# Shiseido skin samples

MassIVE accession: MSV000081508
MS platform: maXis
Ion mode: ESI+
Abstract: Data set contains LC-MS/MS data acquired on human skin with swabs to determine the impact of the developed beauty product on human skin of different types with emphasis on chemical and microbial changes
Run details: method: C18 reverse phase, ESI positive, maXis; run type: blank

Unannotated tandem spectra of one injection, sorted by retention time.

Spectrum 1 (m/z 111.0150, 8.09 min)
| m/z | rel. int. |
|---|---|
| 86.943 | 911 |
| 88.005 | 943 |
| 97.005 | 798 |
| 100.011 | 999 |
| 100.923 | 298 |

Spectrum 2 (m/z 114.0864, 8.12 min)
| m/z | rel. int. |
|---|---|
| 96.994 | 234 |
| 101.510 | 999 |

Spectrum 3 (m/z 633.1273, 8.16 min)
| m/z | rel. int. |
|---|---|
| 227.056 | 792 |
| 241.083 | 706 |
| 265.256 | 803 |
| 325.162 | 619 |
| 335.207 | 608 |
| 362.932 | 641 |
| 364.963 | 999 |
| 496.325 | 749 |
| 501.695 | 608 |
| 504.801 | 912 |
| 577.583 | 858 |
| 608.616 | 619 |
| 618.057 | 727 |
| 631.334 | 727 |

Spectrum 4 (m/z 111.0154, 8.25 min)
| m/z | rel. int. |
|---|---|
| 75.943 | 674 |
| 78.998 | 999 |
| 88.006 | 196 |
| 98.005 | 522 |
| 106.012 | 539 |
| 107.012 | 573 |

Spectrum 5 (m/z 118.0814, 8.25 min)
| m/z | rel. int. |
|---|---|
| 117.522 | 249 |
| 118.087 | 999 |

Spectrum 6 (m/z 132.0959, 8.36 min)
| m/z | rel. int. |
|---|---|
| 83.960 | 111 |
| 86.095 | 999 |
| 97.013 | 183 |
| 111.020 | 222 |
| 116.972 | 125 |
| 132.098 | 199 |

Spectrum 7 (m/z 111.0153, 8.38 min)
| m/z | rel. int. |
|---|---|
| 79.002 | 407 |
| 88.001 | 864 |
| 100.954 | 999 |

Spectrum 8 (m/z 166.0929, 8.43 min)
| m/z | rel. int. |
|---|---|
| 81.042 | 747 |
| 107.057 | 574 |
| 122.094 | 897 |
| 148.085 | 999 |

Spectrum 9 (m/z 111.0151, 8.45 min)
| m/z | rel. int. |
|---|---|
| 76.909 | 127 |
| 92.946 | 999 |

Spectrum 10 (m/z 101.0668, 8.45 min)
| m/z | rel. int. |
|---|---|
| 101.069 | 999 |

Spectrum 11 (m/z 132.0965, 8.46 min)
| m/z | rel. int. |
|---|---|
| 86.094 | 999 |
| 100.012 | 139 |
| 115.961 | 671 |
| 121.023 | 416 |
| 132.099 | 749 |

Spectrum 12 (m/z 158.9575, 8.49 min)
| m/z | rel. int. |
|---|---|
| 90.973 | 999 |
| 124.965 | 350 |
| 130.976 | 311 |
| 133.970 | 53 |
| 142.036 | 79 |

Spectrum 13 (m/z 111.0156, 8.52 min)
| m/z | rel. int. |
|---|---|
| 90.505 | 376 |
| 99.510 | 891 |
| 99.576 | 340 |
| 99.670 | 180 |
| 100.512 | 433 |
| 108.518 | 809 |
| 109.514 | 999 |

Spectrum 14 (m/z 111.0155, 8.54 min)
| m/z | rel. int. |
|---|---|
| 88.004 | 999 |
| 97.006 | 999 |

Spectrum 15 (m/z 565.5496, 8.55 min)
| m/z | rel. int. |
|---|---|
| 133.091 | 160 |
| 205.154 | 126 |
| 281.290 | 132 |
| 282.279 | 222 |
| 299.302 | 212 |
| 309.325 | 128 |
| 310.310 | 999 |
| 311.313 | 128 |
| 312.316 | 160 |
| 327.336 | 220 |
| 482.763 | 125 |
| 494.699 | 122 |
| 549.554 | 145 |
| 563.379 | 267 |

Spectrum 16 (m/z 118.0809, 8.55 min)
| m/z | rel. int. |
|---|---|
| 118.025 | 208 |
| 118.086 | 999 |

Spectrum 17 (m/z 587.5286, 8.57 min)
| m/z | rel. int. |
|---|---|
| 175.129 | 694 |
| 250.848 | 999 |
| 264.852 | 880 |
| 284.824 | 931 |
| 295.187 | 500 |
| 356.876 | 593 |
| 382.147 | 246 |
| 429.287 | 702 |
| 452.854 | 593 |
| 527.890 | 390 |
| 529.692 | 398 |
| 573.580 | 880 |
| 579.391 | 271 |
| 584.015 | 618 |

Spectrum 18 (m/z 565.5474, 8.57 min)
| m/z | rel. int. |
|---|---|
| 256.246 | 72 |
| 266.900 | 64 |
| 281.291 | 167 |
| 282.280 | 402 |
| 283.284 | 361 |
| 299.307 | 199 |
| 309.327 | 195 |
| 310.308 | 999 |
| 311.317 | 160 |
| 327.342 | 167 |
| 328.341 | 116 |
| 358.808 | 55 |
| 369.784 | 65 |
| 474.748 | 63 |

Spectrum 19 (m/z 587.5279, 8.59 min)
| m/z | rel. int. |
|---|---|
| 117.091 | 553 |
| 177.114 | 307 |
| 209.092 | 418 |
| 233.177 | 999 |
| 248.859 | 237 |
| 276.157 | 339 |
| 300.836 | 325 |
| 352.809 | 390 |
| 353.863 | 386 |
| 403.221 | 400 |
| 456.165 | 297 |
| 489.324 | 344 |
| 495.170 | 265 |
| 558.622 | 302 |

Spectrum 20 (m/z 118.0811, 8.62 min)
| m/z | rel. int. |
|---|---|
| 91.783 | 999 |

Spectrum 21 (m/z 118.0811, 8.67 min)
| m/z | rel. int. |
|---|---|
| 118.086 | 999 |

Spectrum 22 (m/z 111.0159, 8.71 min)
| m/z | rel. int. |
|---|---|
| 97.954 | 999 |
| 100.019 | 200 |
| 106.010 | 922 |

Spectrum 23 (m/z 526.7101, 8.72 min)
| m/z | rel. int. |
|---|---|
| 184.887 | 132 |
| 190.901 | 999 |
| 193.102 | 71 |
| 208.922 | 172 |
| 209.910 | 189 |
| 308.223 | 132 |
| 351.926 | 128 |
| 423.798 | 324 |
| 432.749 | 116 |
| 476.003 | 205 |
| 478.175 | 158 |
| 482.704 | 120 |

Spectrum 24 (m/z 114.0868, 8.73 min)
| m/z | rel. int. |
|---|---|
| 80.994 | 276 |
| 110.531 | 67 |
| 114.090 | 999 |

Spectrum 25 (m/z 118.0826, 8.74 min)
| m/z | rel. int. |
|---|---|
| 117.955 | 156 |
| 118.084 | 999 |
| 118.106 | 215 |

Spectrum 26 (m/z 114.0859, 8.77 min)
| m/z | rel. int. |
|---|---|
| 114.092 | 999 |

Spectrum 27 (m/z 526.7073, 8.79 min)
| m/z | rel. int. |
|---|---|
| 190.902 | 999 |
| 208.907 | 132 |
| 226.952 | 157 |
| 254.243 | 127 |
| 284.826 | 119 |
| 299.870 | 99 |
| 317.211 | 137 |
| 353.803 | 88 |
| 370.831 | 30 |
| 404.282 | 30 |
| 405.205 | 30 |
| 446.710 | 127 |
| 525.105 | 91 |

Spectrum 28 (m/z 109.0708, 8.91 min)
| m/z | rel. int. |
|---|---|
| 109.077 | 999 |
| 109.103 | 131 |

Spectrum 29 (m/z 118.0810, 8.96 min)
| m/z | rel. int. |
|---|---|
| 118.084 | 999 |

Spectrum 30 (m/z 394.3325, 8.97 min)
| m/z | rel. int. |
|---|---|
| 90.979 | 97 |
| 190.894 | 49 |
| 251.188 | 126 |
| 322.251 | 999 |
| 323.254 | 596 |
| 324.263 | 71 |

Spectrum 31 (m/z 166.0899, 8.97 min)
| m/z | rel. int. |
|---|---|
| 124.089 | 999 |
| 148.096 | 895 |
| 149.071 | 495 |

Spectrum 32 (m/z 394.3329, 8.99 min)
| m/z | rel. int. |
|---|---|
| 192.906 | 299 |
| 205.023 | 267 |
| 226.952 | 169 |
| 227.048 | 335 |
| 256.009 | 283 |
| 271.950 | 59 |
| 275.116 | 283 |
| 300.917 | 234 |
| 320.144 | 124 |
| 322.256 | 999 |
| 323.252 | 387 |
| 324.265 | 159 |
| 360.810 | 202 |
| 392.331 | 211 |

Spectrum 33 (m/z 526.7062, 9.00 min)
| m/z | rel. int. |
|---|---|
| 111.040 | 438 |
| 138.123 | 37 |
| 163.098 | 330 |
| 190.061 | 306 |
| 190.908 | 880 |
| 191.897 | 160 |
| 208.911 | 999 |
| 257.009 | 272 |
| 290.947 | 258 |
| 300.120 | 316 |
| 356.057 | 251 |
| 404.344 | 289 |
| 441.206 | 61 |

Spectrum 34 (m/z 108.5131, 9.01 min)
| m/z | rel. int. |
|---|---|
| 107.968 | 999 |

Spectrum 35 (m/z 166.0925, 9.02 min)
| m/z | rel. int. |
|---|---|
| 109.080 | 681 |
| 124.087 | 999 |
| 125.079 | 387 |
| 147.094 | 537 |
| 149.074 | 593 |

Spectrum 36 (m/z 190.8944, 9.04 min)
| m/z | rel. int. |
|---|---|
| 108.003 | 999 |
| 138.957 | 553 |
| 162.107 | 685 |
| 173.081 | 727 |
| 174.070 | 223 |
| 174.956 | 487 |

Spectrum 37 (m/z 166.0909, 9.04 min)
| m/z | rel. int. |
|---|---|
| 83.060 | 999 |
| 119.951 | 783 |
| 124.087 | 942 |
| 149.078 | 885 |

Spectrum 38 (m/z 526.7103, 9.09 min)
| m/z | rel. int. |
|---|---|
| 122.100 | 76 |
| 153.128 | 360 |
| 167.053 | 305 |
| 190.898 | 999 |
| 191.900 | 318 |
| 192.928 | 106 |
| 193.897 | 267 |
| 202.122 | 80 |
| 208.914 | 694 |
| 306.847 | 326 |
| 316.118 | 245 |
| 332.140 | 254 |
| 420.710 | 178 |
| 434.879 | 288 |

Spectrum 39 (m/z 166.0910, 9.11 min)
| m/z | rel. int. |
|---|---|
| 97.062 | 807 |
| 120.079 | 769 |
| 124.087 | 999 |
| 125.094 | 769 |

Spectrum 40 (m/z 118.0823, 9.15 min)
| m/z | rel. int. |
|---|---|
| 117.017 | 165 |
| 118.085 | 999 |

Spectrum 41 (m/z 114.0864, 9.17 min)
| m/z | rel. int. |
|---|---|
| 114.064 | 146 |
| 114.091 | 999 |

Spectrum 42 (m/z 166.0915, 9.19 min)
| m/z | rel. int. |
|---|---|
| 83.052 | 999 |
| 125.069 | 716 |
| 127.049 | 735 |

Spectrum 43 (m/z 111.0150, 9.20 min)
| m/z | rel. int. |
|---|---|
| 107.010 | 999 |
| 109.016 | 651 |

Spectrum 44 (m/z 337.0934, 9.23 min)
| m/z | rel. int. |
|---|---|
| 82.945 | 999 |
| 120.965 | 849 |
| 167.142 | 986 |

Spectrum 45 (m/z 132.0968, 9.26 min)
| m/z | rel. int. |
|---|---|
| 86.095 | 999 |
| 86.112 | 796 |
| 115.981 | 773 |
| 117.950 | 796 |

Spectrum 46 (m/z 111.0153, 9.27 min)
| m/z | rel. int. |
|---|---|
| 97.009 | 895 |
| 98.009 | 743 |
| 109.016 | 999 |

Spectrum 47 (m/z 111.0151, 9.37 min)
| m/z | rel. int. |
|---|---|
| 100.012 | 999 |

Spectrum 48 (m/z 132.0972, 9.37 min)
| m/z | rel. int. |
|---|---|
| 86.099 | 456 |
| 100.032 | 43 |
| 115.986 | 195 |
| 132.101 | 999 |

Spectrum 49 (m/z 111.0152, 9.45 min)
| m/z | rel. int. |
|---|---|
| 99.513 | 999 |

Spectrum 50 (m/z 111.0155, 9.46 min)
| m/z | rel. int. |
|---|---|
| 100.125 | 999 |

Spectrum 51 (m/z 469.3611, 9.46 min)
| m/z | rel. int. |
|---|---|
| 191.842 | 333 |
| 211.101 | 810 |
| 231.156 | 999 |
| 287.171 | 832 |
| 300.983 | 655 |
| 322.924 | 555 |
| 359.089 | 211 |
| 467.143 | 755 |

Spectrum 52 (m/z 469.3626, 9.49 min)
| m/z | rel. int. |
|---|---|
| 147.905 | 142 |
| 175.007 | 606 |
| 175.069 | 708 |
| 180.930 | 755 |
| 190.899 | 425 |
| 214.109 | 519 |
| 287.187 | 999 |
| 339.043 | 448 |
| 343.125 | 551 |
| 345.931 | 142 |
| 387.432 | 142 |
| 400.798 | 362 |
| 430.977 | 433 |
| 467.292 | 551 |

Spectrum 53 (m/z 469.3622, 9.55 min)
| m/z | rel. int. |
|---|---|
| 132.985 | 779 |
| 159.139 | 197 |
| 208.918 | 472 |
| 221.112 | 779 |
| 284.807 | 373 |
| 286.079 | 197 |
| 287.179 | 999 |
| 335.123 | 823 |
| 354.985 | 790 |
| 391.008 | 670 |
| 421.186 | 516 |
| 429.017 | 560 |
| 467.190 | 845 |

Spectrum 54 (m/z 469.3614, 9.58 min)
| m/z | rel. int. |
|---|---|
| 82.942 | 503 |
| 200.947 | 432 |
| 237.076 | 122 |
| 284.821 | 612 |
| 285.815 | 303 |
| 287.173 | 999 |
| 301.882 | 251 |
| 312.261 | 329 |
| 332.975 | 522 |
| 382.203 | 322 |
| 400.991 | 483 |
| 450.288 | 516 |
| 451.462 | 361 |
| 467.310 | 464 |

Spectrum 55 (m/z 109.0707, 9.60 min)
| m/z | rel. int. |
|---|---|
| 108.081 | 166 |
| 109.075 | 999 |

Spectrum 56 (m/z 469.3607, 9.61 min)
| m/z | rel. int. |
|---|---|
| 105.106 | 202 |
| 133.913 | 173 |
| 147.078 | 663 |
| 199.999 | 807 |
| 230.057 | 740 |
| 255.902 | 999 |
| 276.172 | 605 |
| 299.115 | 413 |
| 331.969 | 845 |
| 434.966 | 644 |
| 448.922 | 384 |
| 467.377 | 576 |

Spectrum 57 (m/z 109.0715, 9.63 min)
| m/z | rel. int. |
|---|---|
| 91.960 | 119 |
| 109.075 | 999 |

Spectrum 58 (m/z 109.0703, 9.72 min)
| m/z | rel. int. |
|---|---|
| 82.063 | 999 |

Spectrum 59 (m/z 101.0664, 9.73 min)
| m/z | rel. int. |
|---|---|
| 100.081 | 127 |
| 101.072 | 999 |

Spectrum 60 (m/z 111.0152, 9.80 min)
| m/z | rel. int. |
|---|---|
| 93.131 | 999 |

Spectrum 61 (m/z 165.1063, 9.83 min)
| m/z | rel. int. |
|---|---|
| 124.086 | 414 |
| 148.084 | 999 |

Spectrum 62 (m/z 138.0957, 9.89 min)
| m/z | rel. int. |
|---|---|
| 98.097 | 999 |

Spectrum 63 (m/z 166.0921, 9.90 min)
| m/z | rel. int. |
|---|---|
| 107.059 | 422 |
| 110.057 | 422 |
| 121.073 | 502 |
| 125.069 | 999 |
| 148.093 | 799 |
| 149.090 | 440 |

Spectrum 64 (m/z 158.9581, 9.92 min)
| m/z | rel. int. |
|---|---|
| 90.975 | 999 |
| 101.184 | 51 |

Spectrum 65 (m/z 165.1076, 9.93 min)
| m/z | rel. int. |
|---|---|
| 107.057 | 238 |
| 123.089 | 315 |
| 124.088 | 999 |
| 125.060 | 377 |
| 125.083 | 714 |
| 148.087 | 388 |
| 149.081 | 113 |

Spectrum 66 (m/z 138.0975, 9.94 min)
| m/z | rel. int. |
|---|---|
| 137.065 | 20 |
| 137.109 | 999 |
| 138.064 | 36 |
| 138.103 | 827 |

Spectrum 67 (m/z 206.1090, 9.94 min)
| m/z | rel. int. |
|---|---|
| 106.080 | 89 |
| 124.112 | 580 |
| 149.107 | 491 |
| 161.107 | 556 |
| 164.120 | 435 |
| 165.140 | 596 |
| 181.139 | 999 |
| 187.122 | 677 |
| 189.096 | 556 |
| 190.103 | 580 |

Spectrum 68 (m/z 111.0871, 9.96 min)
| m/z | rel. int. |
|---|---|
| 82.022 | 198 |
| 87.002 | 232 |
| 88.005 | 272 |
| 88.023 | 286 |
| 97.008 | 999 |
| 97.027 | 167 |
| 98.008 | 724 |
| 98.961 | 346 |
| 100.010 | 478 |
| 100.955 | 158 |
| 101.009 | 182 |
| 106.015 | 665 |
| 107.013 | 266 |
| 109.019 | 659 |

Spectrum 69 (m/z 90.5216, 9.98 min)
| m/z | rel. int. |
|---|---|
| 79.018 | 261 |
| 86.997 | 74 |
| 88.023 | 999 |
| 88.065 | 22 |
| 88.927 | 33 |

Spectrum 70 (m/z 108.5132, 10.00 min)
| m/z | rel. int. |
|---|---|
| 77.996 | 275 |
| 86.909 | 359 |
| 87.003 | 999 |
| 89.960 | 518 |
| 90.005 | 75 |
| 90.947 | 891 |
| 95.014 | 317 |
| 96.009 | 990 |
| 97.009 | 320 |
| 98.013 | 488 |
| 100.955 | 203 |
| 101.041 | 63 |
| 102.114 | 54 |
| 105.016 | 197 |

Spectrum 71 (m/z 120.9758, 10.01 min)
| m/z | rel. int. |
|---|---|
| 84.959 | 999 |
| 88.020 | 44 |
| 100.013 | 35 |
| 102.899 | 37 |
| 102.969 | 705 |
| 103.011 | 42 |
| 103.972 | 30 |
| 115.966 | 33 |
| 116.948 | 33 |
| 117.017 | 30 |
